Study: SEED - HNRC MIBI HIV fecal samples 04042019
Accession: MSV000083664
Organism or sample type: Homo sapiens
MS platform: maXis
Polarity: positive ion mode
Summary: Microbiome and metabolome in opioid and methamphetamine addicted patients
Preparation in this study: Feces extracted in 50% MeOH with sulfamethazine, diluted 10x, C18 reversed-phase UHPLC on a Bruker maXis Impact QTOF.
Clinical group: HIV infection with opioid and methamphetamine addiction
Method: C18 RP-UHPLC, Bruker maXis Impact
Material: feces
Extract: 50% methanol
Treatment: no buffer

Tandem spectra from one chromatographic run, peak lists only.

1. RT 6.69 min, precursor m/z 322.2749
125.986   109; 141.959   64; 194.117   89; 251.238   52; 263.237   84; 269.248   70; 274.277   38; 281.248   90; 292.189   38; 293.211   41; 299.258   46; 312.255   69; 317.208   51; 322.275   1000

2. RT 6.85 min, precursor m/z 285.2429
118.087   362; 125.986   716; 132.102   359; 141.960   458; 149.024   421; 194.118   834; 200.238   472; 205.086   416; 251.201   316; 279.160   282; 279.233   1000; 285.242   544

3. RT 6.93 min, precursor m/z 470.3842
118.086   238; 125.986   474; 132.102   263; 194.118   532; 279.232   869; 283.263   359; 297.241   808; 314.343   499; 319.224   1000; 357.280   284; 429.320   269; 433.331   638; 457.294   242; 463.344   468

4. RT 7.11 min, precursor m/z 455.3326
107.084   66; 213.163   59; 363.282   73; 455.334   1000

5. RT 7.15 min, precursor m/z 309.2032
118.086   193; 125.987   265; 132.102   193; 154.122   169; 194.118   486; 200.238   252; 223.169   133; 269.132   317; 281.247   259; 283.263   176; 295.225   157; 299.259   548; 300.261   138; 309.203   1000

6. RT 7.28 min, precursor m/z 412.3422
118.087   321; 125.986   474; 141.959   335; 143.997   336; 194.119   1000; 200.239   452; 269.248   391; 293.252   313; 299.201   708; 299.703   357; 309.204   324; 311.257   321; 355.283   368; 412.344   682

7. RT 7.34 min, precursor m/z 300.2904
118.086   44; 125.986   57; 132.102   31; 141.958   31; 154.123   34; 158.155   25; 194.117   87; 200.238   42; 274.276   35; 277.216   29; 279.233   26; 293.245   30; 297.278   30; 300.290   1000

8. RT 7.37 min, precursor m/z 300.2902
118.087   59; 124.087   64; 125.987   120; 132.103   81; 143.997   69; 154.123   53; 194.118   178; 200.238   82; 247.169   64; 274.276   57; 279.231   57; 280.264   137; 283.174   54; 300.291   1000

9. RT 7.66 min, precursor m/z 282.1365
118.087   95; 125.987   77; 132.103   145; 158.154   64; 194.118   194; 200.239   108; 255.232   99; 256.264   425; 257.267   91; 264.129   117; 274.276   67; 277.213   80; 279.232   63; 282.137   1000

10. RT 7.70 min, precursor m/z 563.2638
121.103   63; 161.133   71; 163.151   94; 177.164   130; 201.166   187; 202.170   62; 203.180   77; 217.200   97; 423.362   344; 543.403   107; 560.405   219; 561.411   401; 561.480   71; 563.265   1000

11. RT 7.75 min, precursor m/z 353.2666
124.088   156; 125.985   199; 132.103   258; 194.119   617; 200.238   214; 225.221   221; 243.232   900; 261.244   180; 265.215   194; 274.274   215; 313.274   292; 331.284   285; 333.240   284; 353.268   1000

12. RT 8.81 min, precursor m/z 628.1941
223.065   615; 225.041   203; 267.001   259; 281.053   257; 282.052   150; 285.011   363; 299.062   214; 300.062   161; 341.017   150; 355.070   1000; 356.072   348; 357.068   241; 371.098   178; 429.086   163

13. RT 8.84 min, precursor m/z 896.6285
264.269   81; 265.256   48; 272.259   68; 282.280   359; 283.284   83; 300.290   112; 536.504   171; 537.506   58; 554.514   1000; 555.517   383; 556.520   68; 572.523   787; 573.528   349; 574.532   66

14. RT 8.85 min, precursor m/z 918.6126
133.087   23; 918.611   1000

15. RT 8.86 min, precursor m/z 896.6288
264.270   96; 272.261   39; 282.279   368; 283.280   62; 300.290   179; 301.288   37; 536.502   139; 537.507   81; 554.514   1000; 555.519   367; 556.514   43; 572.525   857; 573.530   324; 574.527   73

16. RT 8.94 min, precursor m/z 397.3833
118.087   186; 124.088   369; 132.102   330; 158.154   364; 162.908   289; 194.118   332; 200.238   265; 200.974   172; 247.168   257; 273.259   244; 274.273   263; 278.018   185; 358.212   189; 397.384   1000

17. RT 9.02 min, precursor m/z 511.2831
124.087   546; 132.102   372; 158.155   428; 162.907   344; 182.963   241; 184.890   323; 200.238   322; 242.849   222; 247.168   296; 274.278   253; 284.814   317; 473.318   459; 495.300   854; 511.284   1000

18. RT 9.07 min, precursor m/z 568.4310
119.085   130; 121.101   179; 135.118   148; 142.939   128; 159.117   135; 164.921   1000; 175.149   96; 183.117   91; 187.150   94; 197.131   96; 209.133   91; 233.227   82; 265.251   123; 476.370   162

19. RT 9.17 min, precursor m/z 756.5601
502.332   17; 756.558   1000

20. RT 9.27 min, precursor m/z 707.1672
164.922   40; 184.889   16; 223.064   19; 224.065   15; 242.848   15; 283.051   30; 341.020   22; 355.077   35; 357.067   44; 358.069   16; 360.031   19; 361.025   23; 704.573   17; 707.168   1000

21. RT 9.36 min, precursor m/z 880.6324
266.286   57; 267.285   19; 272.259   66; 284.296   94; 285.300   31; 302.304   19; 520.511   67; 521.517   17; 538.519   1000; 539.521   352; 540.524   89; 556.529   625; 557.534   260; 558.534   77

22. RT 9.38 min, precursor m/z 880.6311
264.268   37; 266.283   52; 272.258   56; 284.293   103; 285.297   28; 520.508   82; 538.520   1000; 539.521   346; 540.525   81; 556.530   536; 557.530   208; 558.537   53

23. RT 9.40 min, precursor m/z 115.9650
80.948   780; 99.512   1000; 100.511   615; 108.518   555; 115.964   752

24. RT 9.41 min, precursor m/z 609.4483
142.940   52; 184.889   49; 259.131   48; 273.146   102; 287.164   44; 316.203   256; 317.202   112; 318.212   63; 330.219   327; 331.216   101; 333.240   40; 355.261   145; 607.437   170; 609.448   1000

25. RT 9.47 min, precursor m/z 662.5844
147.112   21; 164.920   28; 284.813   26; 380.336   56; 659.498   24; 662.586   1000

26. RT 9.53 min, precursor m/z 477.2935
80.947   44; 147.116   138; 177.010   58; 251.048   60; 253.043   1000; 254.048   150; 309.105   576; 310.110   193; 365.169   386; 366.169   114; 367.174   49; 461.255   41; 475.342   49

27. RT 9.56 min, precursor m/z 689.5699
124.087   159; 144.982   75; 158.154   87; 162.907   81; 184.890   76; 190.902   72; 200.238   204; 284.814   87; 565.566   219; 566.564   105; 587.550   135; 622.028   1000; 623.031   145; 679.540   79

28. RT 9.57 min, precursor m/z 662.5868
264.271   68; 265.255   48; 380.337   52; 405.304   36; 522.531   45; 553.373   38; 625.419   79; 659.487   60; 660.475   43; 662.586   1000

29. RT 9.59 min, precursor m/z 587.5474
124.087   962; 132.104   290; 144.984   365; 158.155   418; 162.907   355; 184.889   325; 190.903   351; 200.238   1000; 247.167   387; 274.275   353; 284.815   370; 565.568   729; 566.561   378; 587.550   554

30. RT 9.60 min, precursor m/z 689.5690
305.246   29; 306.277   40; 319.260   21; 393.298   355; 394.301   57; 405.298   43; 406.304   21; 407.307   19; 550.518   29; 601.517   196; 602.524   49; 603.525   26; 687.541   106; 689.568   1000

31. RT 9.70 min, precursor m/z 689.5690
124.087   176; 132.102   75; 144.983   95; 158.155   78; 190.901   66; 200.237   207; 247.167   62; 270.318   58; 274.274   78; 453.333   57; 566.555   73; 622.029   1000; 623.032   158; 689.569   176

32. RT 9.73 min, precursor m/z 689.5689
124.087   180; 132.103   69; 144.983   86; 158.154   88; 190.903   84; 200.238   228; 247.168   74; 273.094   68; 414.302   109; 429.374   99; 453.333   72; 622.029   1000; 623.031   155; 689.570   213

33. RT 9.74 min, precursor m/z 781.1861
223.062   60; 281.045   28; 282.052   28; 299.063   51; 341.018   34; 342.017   28; 355.073   92; 356.068   93; 357.073   96; 524.494   50; 611.463   77; 612.467   33; 779.544   32; 781.187   1000

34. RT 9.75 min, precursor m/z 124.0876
80.948   207; 90.977   163; 115.965   153; 121.967   154; 124.087   1000

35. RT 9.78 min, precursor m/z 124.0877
80.948   189; 90.977   236; 118.086   158; 121.966   230; 124.088   1000

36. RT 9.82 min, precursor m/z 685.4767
287.197   124; 305.245   39; 393.298   342; 413.240   306; 414.238   92; 443.252   119; 444.252   46; 540.439   65; 598.446   36; 601.516   217; 655.463   692; 656.471   382; 657.463   39; 685.475   1000

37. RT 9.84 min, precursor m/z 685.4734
265.255   39; 287.194   59; 288.203   54; 381.249   41; 393.295   233; 413.241   216; 414.238   90; 443.248   103; 601.518   217; 602.529   43; 655.463   667; 656.468   258; 657.461   49; 685.473   1000

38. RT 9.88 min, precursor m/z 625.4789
231.137   26; 330.216   138; 331.221   28; 331.955   26; 455.988   26; 475.992   31; 477.991   50; 540.006   152; 541.004   24; 558.016   42; 622.029   1000; 623.031   290; 623.464   156; 625.478   67

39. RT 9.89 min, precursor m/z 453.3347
124.087   620; 132.102   204; 144.982   308; 158.154   221; 200.238   641; 216.923   189; 226.953   180; 247.167   181; 270.317   232; 273.096   183; 284.814   180; 429.374   854; 430.378   265; 453.334   1000

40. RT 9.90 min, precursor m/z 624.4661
231.136   33; 330.217   144; 331.220   36; 393.971   30; 415.973   24; 455.990   25; 475.993   24; 477.989   51; 540.007   113; 558.016   46; 621.447   42; 622.029   1000; 622.452   23; 624.468   49

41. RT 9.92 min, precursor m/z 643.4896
106.051   49; 237.222   163; 266.250   48; 294.244   59; 295.252   29; 312.257   34; 355.069   30; 381.274   35; 399.280   36; 400.289   29; 578.508   28; 640.461   65; 641.473   392; 643.490   1000

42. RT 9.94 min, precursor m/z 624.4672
124.087   228; 132.102   88; 144.982   148; 158.154   83; 190.902   93; 200.238   236; 216.924   88; 226.952   112; 247.166   89; 270.316   103; 429.374   103; 453.334   135; 622.029   1000; 624.469   125

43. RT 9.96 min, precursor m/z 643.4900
80.949   39; 237.223   64; 284.814   24; 293.246   28; 347.208   28; 349.234   26; 351.254   24; 578.506   59; 579.511   26; 584.422   22; 640.488   66; 640.597   24; 641.474   367; 643.488   1000

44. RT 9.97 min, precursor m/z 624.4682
124.088   256; 132.103   101; 144.983   139; 158.154   103; 200.238   245; 216.923   98; 226.953   108; 247.167   90; 270.317   104; 274.275   91; 453.336   150; 556.530   107; 622.029   1000; 624.469   187

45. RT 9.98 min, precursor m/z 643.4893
216.923   18; 333.242   34; 347.224   54; 349.234   39; 578.517   30; 584.423   18; 603.441   27; 605.455   20; 624.480   20; 625.481   31; 640.479   46; 641.369   19; 641.480   242; 643.490   1000

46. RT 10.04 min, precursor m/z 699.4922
101.071   72; 119.085   82; 287.195   74; 427.254   138; 457.259   56; 578.512   59; 583.896   53; 669.478   529; 670.478   292; 671.488   50; 697.542   113; 699.489   1000

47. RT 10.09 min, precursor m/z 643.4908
282.280   28; 348.221   29; 355.263   47; 576.504   26; 578.509   31; 603.442   40; 604.438   46; 605.458   29; 623.460   42; 625.473   33; 640.472   48; 641.477   382; 643.492   1000

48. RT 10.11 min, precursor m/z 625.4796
124.087   288; 144.983   203; 146.980   119; 158.154   119; 158.965   99; 200.238   275; 216.924   121; 226.952   126; 270.316   184; 273.095   112; 622.029   1000; 623.031   133; 623.466   345; 625.479   269

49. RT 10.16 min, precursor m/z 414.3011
124.087   460; 144.983   346; 146.981   179; 158.154   162; 158.964   182; 200.238   419; 216.924   172; 226.952   182; 247.168   148; 270.316   373; 273.095   196; 274.275   158; 297.280   163; 414.301   1000

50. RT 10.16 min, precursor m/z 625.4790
219.137   68; 261.145   42; 330.219   48; 331.223   33; 332.233   152; 393.972   38; 475.994   37; 477.987   53; 540.005   129; 558.015   35; 622.028   1000; 623.031   279; 623.464   902; 625.479   682

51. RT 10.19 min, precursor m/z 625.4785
124.088   285; 144.983   244; 200.238   244; 270.316   197; 273.095   120; 297.280   154; 414.302   247; 575.503   177; 579.535   134; 601.516   347; 602.522   143; 622.029   1000; 623.466   335; 625.481   408

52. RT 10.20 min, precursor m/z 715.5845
252.163   49; 414.297   171; 419.320   152; 421.329   104; 575.493   80; 576.497   102; 599.508   150; 600.504   46; 601.521   113; 602.519   68; 712.527   110; 713.444   65; 713.540   62; 715.586   1000

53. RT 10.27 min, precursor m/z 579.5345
124.087   287; 144.983   287; 146.981   136; 200.238   296; 265.254   187; 270.316   293; 273.095   162; 274.275   172; 297.279   893; 298.282   182; 553.521   348; 575.501   1000; 576.504   389; 579.536   860

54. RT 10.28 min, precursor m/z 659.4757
80.949   133; 319.256   35; 601.515   1000; 602.518   417; 603.531   68; 618.455   68; 656.575   32; 657.505   136

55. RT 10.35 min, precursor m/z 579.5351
124.087   86; 144.983   70; 158.155   55; 200.238   81; 247.243   87; 265.254   198; 270.317   102; 297.280   974; 298.283   219; 553.520   343; 554.522   146; 575.502   592; 576.505   228; 579.535   1000

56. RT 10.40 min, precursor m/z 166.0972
121.966   398; 123.965   235; 124.088   921; 125.088   150; 131.962   283; 132.103   439; 133.960   154; 143.960   244; 144.983   1000; 146.981   476; 158.155   639; 166.098   214

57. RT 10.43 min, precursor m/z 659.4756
265.254   117; 270.317   77; 297.280   620; 298.283   121; 553.520   197; 554.523   79; 575.502   318; 576.505   131; 579.535   665; 580.539   269; 601.518   1000; 602.521   420; 603.522   86; 622.029   214

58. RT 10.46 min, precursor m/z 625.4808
144.982   101; 265.253   90; 270.316   90; 297.280   443; 298.284   94; 553.521   128; 575.502   281; 576.505   96; 579.536   486; 580.539   193; 601.517   1000; 602.520   408; 603.521   89; 622.029   252

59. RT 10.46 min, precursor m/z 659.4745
80.948   131; 82.946   78; 305.243   65; 319.261   64; 467.313   34; 575.504   45; 601.517   1000; 602.523   511; 603.522   98; 657.512   37

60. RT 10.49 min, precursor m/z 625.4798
124.087   112; 144.982   118; 200.237   98; 270.317   117; 297.280   381; 553.521   94; 575.502   238; 576.504   94; 579.536   407; 580.539   165; 601.517   1000; 602.520   409; 622.029   273; 625.480   106
